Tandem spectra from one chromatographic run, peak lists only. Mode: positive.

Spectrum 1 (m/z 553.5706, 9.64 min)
116.0723 39
121.0577 38
172.1152 100
177.0529 39
226.9418 53
236.1310 37
240.0799 34
244.7890 42
294.1802 35
330.7280 35
339.2428 39
352.8943 43
412.0126 35
455.2172 41
457.2872 40
483.3193 34
509.0927 37
543.8845 32

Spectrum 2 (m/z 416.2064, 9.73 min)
116.0513 16
172.1149 37
172.9223 6
174.1071 10
227.0490 7
250.0706 6
280.8824 6
286.0302 9
288.0357 10
337.3165 7
370.0738 100
371.0721 19
372.0715 32
373.0701 8
388.0850 31
389.0857 11
390.0869 14
391.2795 6

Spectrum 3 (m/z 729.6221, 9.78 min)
132.9854 9
175.1067 9
226.9510 9
288.9102 11
293.8763 9
300.2106 9
307.2434 9
386.1842 12
389.0990 10
392.9828 9
465.2056 10
520.2333 10
533.2542 14
624.2971 100
625.3047 55
626.2994 28
627.3297 9
640.2693 9

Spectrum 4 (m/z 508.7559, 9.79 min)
147.1150 54
180.0867 58
184.8903 48
185.1230 55
193.0551 48
211.9543 56
232.1239 48
254.8020 52
329.2456 55
343.1902 100
344.1862 47
361.1845 73
371.1590 83
411.4671 48
413.2653 53
488.7982 51
492.5183 53
508.7510 61

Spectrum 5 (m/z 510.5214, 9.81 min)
173.1295 5
199.1267 7
262.9177 5
272.1971 6
277.1697 5
293.0207 5
327.1907 6
342.1806 8
354.3758 6
407.3040 6
446.8830 7
463.2592 6
465.0898 7
499.3532 11
508.3963 6
508.5480 79
508.5811 100
508.8364 6

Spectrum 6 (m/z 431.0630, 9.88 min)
124.0355 8
139.9842 7
153.0183 11
158.9621 30
175.1458 7
177.1000 7
179.1103 7
226.9519 100
227.0070 7
287.1770 7
327.1539 7
349.2913 8
362.9116 11
367.2560 11
428.2312 9
429.2447 9
429.3188 11
429.3749 9

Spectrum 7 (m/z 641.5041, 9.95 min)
158.9613 60
226.9496 100
233.1522 43
291.2718 24
306.8998 36
340.1659 23
354.8883 28
362.9193 30
430.9251 29
438.8627 24
439.1504 37
442.8738 49
507.1430 27
510.8598 25
560.8822 25
639.3494 38
639.4112 49
639.4551 40

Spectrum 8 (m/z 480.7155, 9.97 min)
134.9773 81
176.0845 68
227.0998 83
257.2976 59
273.0800 75
301.0221 53
312.3208 83
372.1664 41
400.2694 85
418.2383 61
445.3182 100
446.3728 76
452.4600 59
461.2726 71
478.3083 75
478.3997 59

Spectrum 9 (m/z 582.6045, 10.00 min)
172.8177 81
189.1158 89
226.9550 66
235.8215 63
262.2432 66
314.9041 76
350.2851 80
357.2728 70
444.1813 87
455.2455 86
480.3127 64
481.5520 63
493.5424 67
513.3609 64
513.4781 66
562.5094 70
580.9220 80
581.0371 100

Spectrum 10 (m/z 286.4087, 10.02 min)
62.9686 30
98.1026 61
105.0691 27
111.1136 28
112.0932 34
125.0947 32
138.1391 35
139.1144 28
148.0016 27
175.0324 27
176.9966 32
206.1180 27
215.8943 27
220.9337 44
238.2182 49
266.2669 33
268.2997 31
284.2935 100

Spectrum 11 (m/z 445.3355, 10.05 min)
73.8948 6
127.0336 7
135.0462 5
185.8752 5
211.0385 5
218.1013 100
219.1043 17
220.0979 24
226.9491 5
242.9227 7
243.1368 7
244.9266 5
260.8871 7
282.8322 5
370.2158 5
379.2253 8
427.3116 5
442.3862 6

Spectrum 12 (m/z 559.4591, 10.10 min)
195.1855 4
288.9190 7
355.1098 100
356.1118 25
357.1055 18
358.1138 8
413.2674 7
444.1841 25
445.1860 9
495.3021 4

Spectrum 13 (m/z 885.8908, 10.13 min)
226.9512 7
301.1447 5
413.2677 21
414.2677 4
466.5327 8
492.5462 4
494.5645 100
495.2978 34
495.5686 73
496.3023 11
496.5682 13
497.5671 4
498.9036 7
515.2487 5
516.2401 5
547.3032 4
883.5645 8
883.5853 5

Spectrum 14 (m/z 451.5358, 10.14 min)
413.2654 100
414.2678 19

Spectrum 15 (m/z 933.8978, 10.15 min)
227.9535 5
294.9382 4
320.8677 9
339.1338 100
340.1358 24
341.1338 4
413.2646 14
428.2078 51
429.2100 16
430.2120 6
543.2866 50
544.2874 21
545.2975 23
546.3004 8

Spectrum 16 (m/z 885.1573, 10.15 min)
226.9505 6
362.9228 5
413.2619 7
494.5635 100
495.2967 13
495.5656 46
496.3045 8
496.5750 7
497.2957 5
883.5643 9

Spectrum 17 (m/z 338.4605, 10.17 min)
95.0918 16
111.0789 16
114.0961 15
123.1139 16
156.1348 15
184.1661 22
200.9471 17
226.0162 18
226.2186 23
240.2252 17
248.9374 17
303.3047 28
303.6746 16
304.3129 27
318.9175 17
321.2458 16
321.3141 100
322.3203 21

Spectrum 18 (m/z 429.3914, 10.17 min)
109.0974 10
110.1017 17
111.1104 8
122.0520 8
127.1157 9
158.9626 17
220.0904 9
226.9497 100
227.9547 10
331.2626 8
332.2705 10
333.2575 10
386.8714 10
393.3639 9
402.0906 9
411.4010 11
424.6884 11
427.3048 10

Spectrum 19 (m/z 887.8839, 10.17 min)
158.9569 9
189.1711 9
401.1176 9
413.2649 17
487.1206 9
494.5617 100
495.2348 9
495.2961 11
495.5650 55
496.3109 11
496.5680 9
515.2357 12
543.2827 9
547.3113 9
575.2763 11
869.1948 9
884.5613 12
885.5454 10

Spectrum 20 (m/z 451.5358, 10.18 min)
171.0088 6
177.0927 7
182.8883 6
189.0151 6
197.1549 5
203.9062 5
288.8353 7
301.1425 9
312.8241 6
358.3113 5
362.6939 5
385.1782 5
413.2630 100
414.2671 23
414.8874 5
432.2879 5
449.3791 5
449.4972 5

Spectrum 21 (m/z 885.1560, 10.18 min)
106.9550 7
175.0254 6
226.9514 19
362.9403 6
367.2443 6
413.2702 7
414.2594 7
465.2036 7
466.5239 7
494.5637 100
495.2995 7
495.5701 27
496.5731 6
501.3522 6
575.2675 11
870.4154 6
881.5712 7
883.5540 9

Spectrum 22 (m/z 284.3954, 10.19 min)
46.9844 57
132.9673 45
139.1526 49
171.0855 48
176.0849 48
182.8691 45
196.9743 55
202.2442 58
208.1817 53
208.9576 59
213.1841 47
217.1273 45
219.2049 84
219.9928 61
221.9790 54
245.7324 54
246.0975 55
266.2835 100

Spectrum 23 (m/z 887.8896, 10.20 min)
226.9498 14
348.2352 8
355.1837 9
413.2644 17
434.2504 8
466.5391 8
467.5491 11
494.5630 100
494.6756 8
495.2964 19
495.5674 37
496.3026 10
496.5804 10
497.5700 8
576.2535 10
756.7848 8
827.5212 9
885.5695 10

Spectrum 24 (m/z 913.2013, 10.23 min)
172.1180 16
224.0422 7
226.9506 10
270.1639 7
288.9322 8
338.2038 7
362.9275 9
395.0614 7
407.2166 7
485.1242 9
487.1236 16
494.5626 10
521.3322 7
522.5953 100
523.5954 48
524.5973 10
814.3865 7
909.6448 7

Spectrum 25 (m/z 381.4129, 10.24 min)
101.0038 100
159.0207 79
169.0480 81
200.9497 87
226.9496 87
271.1296 94
361.7268 89

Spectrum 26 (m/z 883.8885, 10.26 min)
86.0572 8
174.1255 7
214.2512 7
226.9490 12
288.9221 12
361.2425 8
362.9218 10
386.9129 7
413.2643 11
444.8499 9
473.8380 7
494.5648 100
495.2969 10
495.5677 33
496.3031 10
496.5735 7
547.2905 8
881.5672 14

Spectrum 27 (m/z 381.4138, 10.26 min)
82.0927 86
123.1112 91
124.9217 61
171.8460 70
184.8871 93
206.1964 61
269.8567 70
282.2205 68
298.2744 70
299.1686 86
301.1371 77
339.1664 65
340.1939 77
361.2729 67
379.1361 100
379.2281 75

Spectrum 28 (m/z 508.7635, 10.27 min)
204.1357 34
226.9554 67
247.8608 34
256.2652 32
256.2927 44
261.9010 43
270.3112 33
284.2885 60
305.8864 38
306.8933 53
359.2297 37
385.2397 37
413.2610 100
422.2177 34
439.1432 39
453.7680 33
461.3473 34
506.5365 33

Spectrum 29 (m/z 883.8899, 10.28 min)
117.0499 8
158.9618 8
172.1096 9
175.1169 8
226.9485 36
250.0743 8
297.1551 8
410.1936 9
413.2627 12
447.9233 9
494.5621 100
495.5667 39
496.5772 10
575.3107 8
596.7993 10
608.8824 9
827.5378 10
881.6296 10

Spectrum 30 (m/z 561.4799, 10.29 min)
355.1089 100
356.1114 35
357.1082 11
358.1071 5
444.1828 31
445.1844 15

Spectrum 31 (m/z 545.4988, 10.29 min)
134.9983 4
213.0323 4
247.9042 5
262.9062 5
295.3428 5
339.1342 100
340.1376 32
341.1448 11
369.2394 4
410.2211 4
413.2603 10
414.1924 5
419.8243 5
428.2097 13
429.2127 15
478.7272 5
542.3340 5
543.2922 5

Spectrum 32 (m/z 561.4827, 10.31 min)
355.1100 100
356.1120 27
357.1114 11
444.1835 29
445.1867 12
559.3801 8

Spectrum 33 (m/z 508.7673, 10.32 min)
215.0545 46
226.9541 39
256.3164 66
259.1307 37
284.2815 36
301.1269 37
331.1541 42
362.0235 42
371.1643 62
374.8719 38
380.0756 38
413.2631 100
439.1561 59
469.3280 49
475.2221 34
491.9061 40
506.2912 35
506.5555 36

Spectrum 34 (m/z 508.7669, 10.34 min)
127.0133 17
188.0976 19
190.9025 15
226.9490 45
256.2607 17
271.3172 14
284.2931 14
306.8937 19
346.7903 17
371.1597 40
377.8904 18
389.1846 17
413.2630 100
438.1625 16
442.8609 24
442.8872 22
501.4445 16
506.5565 31

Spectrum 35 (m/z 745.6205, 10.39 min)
161.1342 26
190.0923 25
200.9481 44
226.9439 47
234.1171 28
268.8439 29
317.2139 29
352.8887 28
413.2569 25
472.9122 37
475.2518 33
506.1965 30
542.8357 30
593.3431 25
640.2766 45
650.7027 26
709.3755 100
745.6246 32

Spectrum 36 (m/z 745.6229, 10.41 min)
158.9629 34
226.9499 100
242.9215 33
362.9322 26
403.2864 30
413.2604 46
472.9023 44
542.9563 29
566.8803 37
608.8787 29
640.2698 65
641.2767 57
642.2741 42
677.7877 31
709.3781 87
710.3965 34
729.0931 28
743.5290 34

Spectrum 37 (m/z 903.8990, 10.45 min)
158.9639 19
226.9496 100
227.9520 17
362.9257 13
430.9115 14
547.2706 12
548.2689 12
560.2400 10
566.8817 16
575.2660 10
634.8684 18
636.3478 10
661.3011 23
702.8616 12
770.8652 19
838.8328 15
887.5978 12
900.5566 13

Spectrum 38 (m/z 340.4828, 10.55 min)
59.9583 52
177.1891 66
182.8893 55
192.9042 49
204.9884 57
275.1370 61
301.1768 49
317.8885 49
336.1486 52
338.1251 37
338.2570 57
338.3428 100

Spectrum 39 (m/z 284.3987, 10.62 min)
84.0491 57
103.9726 46
156.9291 52
158.9622 53
163.1745 49
173.1309 51
203.0076 47
211.7961 68
212.8516 54
215.8873 44
217.1171 46
226.9471 78
243.8752 44
248.1792 48
253.2241 44
271.2136 64
280.7768 48
282.1489 100

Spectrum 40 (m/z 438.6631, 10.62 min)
121.1009 44
184.0349 56
233.9108 60
269.2215 49
301.1314 47
304.9737 46
305.1405 44
309.2069 44
356.6678 65
365.3712 53
371.1581 100
371.7891 58
373.1832 48
377.2999 60
405.3336 54
406.7289 64
407.4516 51
436.4978 47

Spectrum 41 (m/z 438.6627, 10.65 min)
185.8866 61
227.1293 70
236.2609 61
244.0780 56
300.9950 57
301.1746 51
316.1537 69
332.8091 61
334.7504 81
366.1907 70
371.1656 100
372.1651 96
376.3008 64
376.7834 71
377.2973 61
378.2874 53
396.2444 53
427.2612 54

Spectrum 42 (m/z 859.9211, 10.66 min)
135.1186 8
158.9620 8
226.9497 20
252.8760 9
294.9497 7
315.1567 13
320.8722 7
325.2116 7
438.5021 8
441.2963 100
442.3008 33
443.3044 12
522.5945 6
545.2808 6
551.5016 8
566.8835 7
719.6437 7
810.7894 7

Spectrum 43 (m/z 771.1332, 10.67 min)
158.9622 31
226.9506 100
280.8288 11
362.9272 64
366.1120 10
400.2566 11
430.9145 75
432.9204 12
441.2905 25
498.9022 62
499.0016 9
499.9099 22
566.8905 69
567.8959 10
634.8795 41
636.8755 11
702.8580 13
769.4759 20

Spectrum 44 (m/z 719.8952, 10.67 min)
226.9516 93
305.1872 53
404.8318 48
430.9046 100
441.2991 50
443.9072 42
446.8888 64
447.9016 59
478.3199 43
514.8611 44
521.1472 52
541.3032 51
586.0864 41
618.3021 44
634.8785 53
675.3952 44
717.4048 55
717.4622 89

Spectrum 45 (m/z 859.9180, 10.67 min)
158.9647 6
207.2182 6
226.9497 15
388.8445 8
395.3433 6
413.8781 7
438.5077 7
439.5243 12
441.2966 100
442.0612 7
442.3004 20
463.3506 6
522.5961 11
523.6133 11
718.6441 9
719.6409 7
720.6431 8
728.7725 6

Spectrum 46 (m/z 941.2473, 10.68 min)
226.9508 30
243.9546 8
277.1893 8
403.0681 7
411.2026 7
430.9130 15
494.5613 23
498.9038 11
522.5955 100
522.7929 8
523.5981 76
524.6058 14
566.8807 9
663.3023 7
730.3662 7
800.8225 10
851.1317 9
939.4610 8

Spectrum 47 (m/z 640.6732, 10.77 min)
158.9656 100
226.9508 89
228.9584 54
242.9160 52
277.1777 86
301.1921 59
437.8765 54
472.2105 62
514.2413 51
541.3759 67
543.3964 51
568.7761 47
584.8669 49
603.3896 52
605.3972 47
632.3728 48
638.3558 77
638.8896 49

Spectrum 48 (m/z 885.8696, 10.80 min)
133.1034 37
165.0910 31
174.1058 37
226.9516 100
303.1731 32
330.1601 31
362.9250 39
391.2334 33
442.3230 39
444.2030 31
498.9007 43
515.2301 42
575.2721 35
609.2753 43
718.6281 67
751.1064 33
825.5284 42
883.5739 69

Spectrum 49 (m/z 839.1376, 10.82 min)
158.9632 25
173.1329 11
226.9501 100
251.0965 9
256.1478 10
268.9667 10
362.9279 14
430.9182 20
491.2861 9
498.9016 14
566.8264 10
566.8882 23
573.8500 9
634.8810 9
662.8338 8
702.8621 26
770.8618 15
837.5519 16

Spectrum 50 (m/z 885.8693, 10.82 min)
50.0149 35
200.9504 30
226.9508 100
310.1559 28
362.9268 29
453.8797 28
487.2632 28
515.2335 28
533.3259 28
548.2769 40
575.2747 39
591.2936 28
613.0464 29
713.4375 35
718.6545 30
826.5334 37
827.5372 30
883.5508 45

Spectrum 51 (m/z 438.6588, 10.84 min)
110.1062 24
129.9972 24
169.9092 22
214.2530 40
218.0265 22
241.2715 23
249.7613 24
306.8901 36
321.8662 26
357.7513 28
362.2214 24
371.1595 100
373.1568 25
376.7848 53
406.2000 27
407.2233 23
421.0232 24
423.3046 25

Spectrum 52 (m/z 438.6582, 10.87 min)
133.0874 30
175.1287 34
213.1156 32
214.2484 30
231.0073 30
242.2897 36
308.3086 31
320.8651 30
324.3968 30
333.2696 36
338.9057 38
348.9764 38
352.2142 36
369.1624 31
371.1603 100
372.1622 46
388.8519 45
436.1873 37

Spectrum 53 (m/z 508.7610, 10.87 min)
153.0221 43
226.9514 63
230.9529 32
256.2984 37
260.1091 37
285.2863 34
344.9401 32
371.1633 37
375.2279 33
440.1443 30
441.2939 100
442.2969 58
463.1090 31
466.7818 36
493.5651 44
505.8463 32
506.5547 31
507.2212 31

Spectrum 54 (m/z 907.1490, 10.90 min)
158.9608 17
166.9527 12
226.9498 100
242.9347 13
294.9405 15
362.9290 26
430.9097 21
441.2883 17
498.8941 19
576.2619 18
634.8820 16
661.3174 13
702.8624 13
770.8532 30
838.8237 17
903.5604 25
904.5594 28
905.5704 16

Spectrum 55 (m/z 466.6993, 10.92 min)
63.9526 58
158.9744 61
172.1736 58
190.1256 63
196.0983 58
226.9534 86
240.2777 57
242.2859 96
252.8658 55
261.9128 58
284.8094 62
294.9457 59
352.8048 72
425.1497 59
425.9337 72
428.9040 62
464.2320 66
464.5193 100

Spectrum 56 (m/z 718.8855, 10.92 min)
226.9486 100
227.9509 42
235.1268 42
261.1534 53
265.9570 49
268.9672 55
311.9112 51
316.2098 46
362.9238 80
388.8540 47
407.7664 48
430.9120 84
448.3398 44
463.3321 52
583.9194 43
650.3226 57
693.4423 57
716.8030 45

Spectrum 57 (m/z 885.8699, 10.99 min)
158.9629 12
226.9504 100
362.9226 15
430.9189 19
455.3093 43
456.3128 29
494.5657 31
495.5621 17
515.2371 21
524.8295 17
531.2646 17
550.2590 13
554.3368 13
609.2679 15
680.7871 13
825.5290 43
827.5549 21
883.5847 12

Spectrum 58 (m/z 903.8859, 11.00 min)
51.0543 10
158.9650 11
226.9504 100
226.9841 15
274.1279 12
362.9179 31
430.9195 10
487.2478 14
567.2434 12
575.2591 25
578.2726 11
593.2842 11
634.8737 16
661.3005 23
662.3054 13
702.8635 25
770.8619 25
901.5709 16

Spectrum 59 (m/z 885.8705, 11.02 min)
226.9500 100
362.9291 24
430.9120 31
455.3109 71
456.3152 35
459.2165 29
461.2425 22
466.5356 23
494.5649 35
498.8928 28
547.2758 28
549.3201 25
575.2684 42
610.2846 23
718.6295 22
825.5242 76
826.5391 52
883.5358 31

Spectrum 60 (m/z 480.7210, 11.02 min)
142.0836 41
172.1182 48
182.0525 42
191.0314 46
228.0282 37
228.2652 76
229.2679 40
256.2960 75
267.2101 50
278.1914 44
290.1322 35
373.2175 34
414.4339 38
441.2914 100
442.3028 38
478.3235 44
478.5062 39
479.2152 40

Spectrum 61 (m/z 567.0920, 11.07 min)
90.9775 13
157.0052 9
158.9631 44
208.1992 9
226.9484 90
252.8930 9
282.2860 10
294.9361 11
362.9245 100
363.9337 17
430.9135 45
498.9069 9
507.5284 10
521.5749 8
532.3577 9
564.6568 9
564.8223 9
565.3237 10

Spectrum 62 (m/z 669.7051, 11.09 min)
174.1579 14
226.7619 15
226.9475 100
231.1912 14
235.1271 22
283.2627 24
340.1918 14
362.9263 35
430.9145 18
431.9182 37
498.9037 39
566.8832 15
634.8926 14
635.4167 14
661.0524 17
666.7574 16
666.9815 31
667.4804 46

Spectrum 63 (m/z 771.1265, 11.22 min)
158.9630 17
211.2083 7
226.9490 100
281.1370 7
294.9369 9
362.9208 19
403.2778 6
425.9208 6
430.9118 26
430.9911 7
486.2718 8
498.9024 40
499.8961 7
566.8873 29
567.8903 7
634.8787 11
635.8735 9
702.8789 9

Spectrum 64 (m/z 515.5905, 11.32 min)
128.9576 7
151.0709 8
176.0325 6
193.1177 100
194.1192 17
195.1234 6
226.9494 14
237.1067 71
239.1060 6
242.9243 10
243.9383 15
244.9308 10
273.1923 6
319.1273 8
399.1991 7
470.9942 6
508.9507 6
512.3314 6

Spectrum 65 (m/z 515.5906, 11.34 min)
144.0736 14
193.1198 54
194.1229 12
195.0987 14
195.1293 11
226.9481 17
237.1089 100
238.1113 22
239.1088 18
242.9216 11
283.8793 14
352.7516 14
355.2900 12
381.4277 12
395.2221 10
408.7303 11
417.7385 14
513.3365 12

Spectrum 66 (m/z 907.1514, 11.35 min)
158.9606 14
226.9491 100
250.0757 10
294.9379 9
362.9269 32
430.9170 12
498.9061 25
515.2399 10
547.2621 10
575.2589 26
576.2668 23
634.8815 27
661.3060 13
702.8699 27
770.8484 19
838.8331 11
903.5685 21
904.5680 27

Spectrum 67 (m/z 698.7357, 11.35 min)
90.0345 7
158.9616 12
177.0189 7
226.9500 100
282.2834 9
311.2946 12
362.9219 14
382.8748 9
399.1799 7
430.9127 28
439.1464 7
498.8997 13
562.9951 8
566.8918 26
634.8755 8
665.4025 9
695.4855 8
696.6489 15

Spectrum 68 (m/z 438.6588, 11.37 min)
135.0017 22
202.9701 22
270.3195 19
271.3248 20
285.3128 20
300.9973 23
302.9822 20
371.1633 100
372.1656 28
389.1890 19
422.4002 21

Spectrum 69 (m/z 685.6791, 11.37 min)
158.9665 57
174.9521 29
179.1434 28
226.9461 100
252.8875 34
276.9586 30
294.9370 28
362.9263 49
368.7187 31
382.9333 29
486.3586 27
520.5726 27
546.7543 28
548.7149 31
582.6832 27
614.5302 38
663.7715 32
682.9121 31

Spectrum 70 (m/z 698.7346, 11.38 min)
158.9608 22
159.9666 9
226.9510 100
227.0051 9
282.2747 10
301.2909 9
311.2888 8
362.9245 32
413.2607 11
422.8871 8
430.9121 27
498.8965 18
566.8866 58
567.8946 9
634.8816 19
696.4472 12
696.6473 17
697.2083 10

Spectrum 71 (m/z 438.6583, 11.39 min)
137.1651 40
171.0653 31
201.0835 35
226.9529 68
243.9399 38
245.1161 35
264.0969 32
270.3193 40
275.1500 29
301.2113 35
302.9578 35
311.3589 44
345.6753 41
371.1574 100
372.1699 54
405.3820 35
419.2243 32
437.0306 35

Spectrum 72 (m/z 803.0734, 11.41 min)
138.1059 10
226.9492 100
268.9568 9
362.9221 32
373.2679 10
389.0671 11
390.2416 10
430.9167 42
498.9031 28
522.5974 13
523.5978 11
566.9075 16
634.8753 16
668.4189 10
671.3958 10
770.8884 12
799.6597 12
800.5228 14

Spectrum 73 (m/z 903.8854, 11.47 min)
158.9595 19
226.9499 100
362.9226 62
430.9094 25
487.2431 24
515.2432 21
547.2757 33
566.8900 27
575.2632 89
623.2812 29
634.8745 28
660.2964 20
661.3053 59
662.2979 53
702.8533 37
765.8428 22
770.8521 42
902.1345 30

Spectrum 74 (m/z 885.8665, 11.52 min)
158.9618 39
215.0606 37
226.9510 100
430.9104 74
515.2360 70
531.2391 39
532.2382 40
549.2457 38
575.2692 52
583.8808 49
591.2605 39
592.2659 40
593.2849 42
609.2705 88
610.2741 66
747.5403 43
825.5273 58
827.5461 37

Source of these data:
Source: Cyanobacteria
Acquired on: maXis
Preparation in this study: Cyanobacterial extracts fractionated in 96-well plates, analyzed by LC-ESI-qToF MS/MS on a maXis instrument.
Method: LC-ESI-qToF MS/MS, maXis
Dataset: Cyanobacteria
